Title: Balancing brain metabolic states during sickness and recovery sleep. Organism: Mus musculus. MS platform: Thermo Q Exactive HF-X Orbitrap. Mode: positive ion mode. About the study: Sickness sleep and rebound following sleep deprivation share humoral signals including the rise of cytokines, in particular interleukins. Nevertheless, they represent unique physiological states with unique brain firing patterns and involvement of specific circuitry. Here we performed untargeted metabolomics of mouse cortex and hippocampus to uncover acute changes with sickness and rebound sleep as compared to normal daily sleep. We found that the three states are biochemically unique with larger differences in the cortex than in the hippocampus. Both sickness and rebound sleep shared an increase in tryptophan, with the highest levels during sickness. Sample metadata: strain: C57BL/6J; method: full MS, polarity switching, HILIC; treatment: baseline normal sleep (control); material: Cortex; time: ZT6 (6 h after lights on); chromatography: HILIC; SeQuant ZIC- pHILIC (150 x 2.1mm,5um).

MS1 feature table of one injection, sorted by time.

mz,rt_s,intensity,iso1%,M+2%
98.984,88,2.7e6,-,-
84.509,88,1.9e6,-,-
348.310,88,1.9e6,-,-
285.287,88,1.7e6,-,-
854.567,88,1.7e6,76,-
123.117,88,1.6e6,-,-
432.219,88,1.5e6,-,-
190.144,88,1.3e6,-,-
302.324,88,1.2e6,-,-
84.619,88,1.2e6,-,-
191.143,88,1.1e6,-,-
570.282,88,1.0e6,-,-
830.568,88,1.0e6,-,-
92.057,88,9.6e5,-,-
708.488,88,9.4e5,-,-
396.310,88,9.0e5,-,-
375.310,88,8.0e5,-,-
121.065,88,7.6e5,-,-
151.148,88,7.5e5,-,-
86.951,88,6.2e5,-,-
204.105,88,5.5e5,-,-
266.255,88,4.3e5,-,-
203.106,88,4.1e5,-,-
267.268,89,4.9e6,21,-
284.336,89,4.2e6,-,-
338.341,89,3.6e6,28,-
313.273,89,3.0e6,-,-
381.201,89,2.5e6,-,-
415.225,89,1.8e6,-,-
432.253,89,1.6e6,-,-
236.113,89,1.6e6,-,-
780.552,89,1.6e6,60,-
373.294,89,1.5e6,-,-
357.299,89,1.2e6,-,-
263.237,89,1.2e6,-,-
746.568,89,1.2e6,53,-
331.186,89,9.8e5,-,-
326.304,89,8.8e5,-,-
621.439,89,7.7e5,-,-
382.300,89,7.0e5,-,-
89.618,89,6.0e5,-,-
132.081,89,5.9e5,-,-
380.287,89,5.2e5,-,-
454.290,90,5.9e6,29,-
284.282,90,5.2e6,-,-
281.247,90,3.2e6,-,-
133.065,90,2.5e6,-,-
415.281,90,2.2e6,34,-
312.253,90,2.2e6,-,-
108.058,90,2.1e6,-,-
299.257,90,2.0e6,-,-
387.180,90,1.6e6,-,-
387.192,90,1.6e6,-,-
104.062,90,1.5e6,-,-
736.574,90,1.4e6,-,-
285.693,90,1.4e6,-,-
432.310,90,1.2e6,-,-
327.327,90,1.1e6,-,-
643.605,90,1.1e6,-,-
432.167,90,1.0e6,-,-
344.221,90,8.7e5,-,-
108.309,90,7.0e5,-,-
805.555,90,6.4e5,-,-
161.132,90,6.1e5,-,-
165.127,90,5.6e5,-,-
105.033,90,4.5e5,-,-
301.321,91,5.5e6,-,-
397.200,91,3.2e6,-,-
270.243,91,2.8e6,-,-
284.277,91,2.1e6,-,-
263.127,91,1.6e6,-,-
103.054,91,1.4e6,-,-
104.052,91,1.2e6,-,-
129.054,91,1.0e6,-,-
221.117,91,1.0e6,-,-
301.293,91,9.9e5,-,-
432.162,91,9.1e5,-,-
460.268,91,9.1e5,-,-
85.028,91,8.7e5,-,-
442.211,91,8.5e5,-,-
595.613,91,8.2e5,-,-
190.146,91,7.9e5,-,-
295.226,91,7.7e5,-,-
173.132,91,6.0e5,-,-
340.357,91,5.8e5,-,-
756.553,91,5.4e5,-,-
295.117,92,3.4e6,-,-
118.065,92,2.7e6,-,-
381.297,92,2.2e6,-,-
265.252,92,1.6e6,-,-
115.054,92,1.1e6,-,-
104.053,92,1.0e6,-,-
175.148,92,7.7e5,-,-
177.127,92,6.9e5,-,-
108.310,92,6.5e5,-,-
85.126,92,5.2e5,-,-
735.572,93,6.2e6,-,-
103.801,93,4.6e6,-,-
270.279,93,4.4e6,26,-
297.290,93,3.7e6,22,-
